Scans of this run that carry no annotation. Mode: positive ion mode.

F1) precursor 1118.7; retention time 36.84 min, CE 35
strong (>30%): 1075.6 994.9 850.3 1008.1 776.0
medium (5-30%): 809.3 610.2 356.8 639.3 880.9

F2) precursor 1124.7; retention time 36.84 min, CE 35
strong (>30%): 1066.7 1065.7
medium (5-30%): 1106.7 1105.7 995.7 994.6
weak (<5%): 1096.7 1038.6 863.4 1037.6 1095.6 864.4

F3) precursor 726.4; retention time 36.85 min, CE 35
strong (>30%): 613.5 627.5 595.6 707.2
medium (5-30%): 596.5 609.3 333.3 685.1 651.8 570.2 371.3 457.9 614.5 628.4 470.4 708.4 372.2 698.7 667.0 295.2 281.2 415.1 486.2 456.4 318.5 410.9 338.9 523.7 711.1
weak (<5%): 261.2 351.3 516.8 477.1 632.8 564.5 226.7

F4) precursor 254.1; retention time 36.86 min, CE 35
strong (>30%): 152.1 151.1
medium (5-30%): 239.1 226.2 153.1 219.3 130.2 129.0 237.3 104.2
weak (<5%): 185.1 168.6 238.1 107.2 167.4 186.1 240.1 227.1 190.2 172.1 171.3 142.2 225.1 212.1 123.9

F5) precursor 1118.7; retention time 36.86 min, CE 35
strong (>30%): 1034.6 962.6
medium (5-30%): 956.2 763.5 648.3

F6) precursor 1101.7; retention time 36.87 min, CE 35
strong (>30%): 665.2 1083.6
medium (5-30%): 647.4 485.3 1043.4 607.3 891.4 486.2 892.4 970.3 598.2
weak (<5%): 988.4 339.1 504.3 745.3 1073.5 391.1 834.4 859.3 632.2

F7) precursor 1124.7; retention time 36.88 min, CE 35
strong (>30%): 1066.6 1065.7
medium (5-30%): 1106.6 1105.6 995.6 994.5
weak (<5%): 1038.6 1096.6 1037.6 864.4 1095.6

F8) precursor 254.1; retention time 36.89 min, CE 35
strong (>30%): 152.2 151.0 226.2 239.1
medium (5-30%): 219.2 129.0 240.2 185.6 123.4 141.2 238.3 168.1 237.2 180.2
weak (<5%): 208.3 130.3 183.2 153.1 149.3 198.4 170.0 155.3 254.2 195.3 137.2

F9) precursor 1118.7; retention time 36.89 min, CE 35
strong (>30%): 392.4 339.2 910.9 667.2
medium (5-30%): 358.5

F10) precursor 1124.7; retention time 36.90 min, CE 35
strong (>30%): 1066.6 1065.6
medium (5-30%): 1106.7 1105.6 995.6
weak (<5%): 994.6 1096.7 1038.7 1037.8 864.5

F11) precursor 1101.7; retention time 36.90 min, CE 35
strong (>30%): 665.2
medium (5-30%): 1083.7 647.3 1043.3 485.3 891.3 504.2 486.2 607.4 988.5
weak (<5%): 339.3 970.4 514.3 536.1 1073.6 833.7 372.2 391.3 892.4 637.5

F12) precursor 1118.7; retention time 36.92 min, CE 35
strong (>30%): 1091.8 537.0 1100.9 826.6 763.8
medium (5-30%): 877.4 956.7 682.3 938.5

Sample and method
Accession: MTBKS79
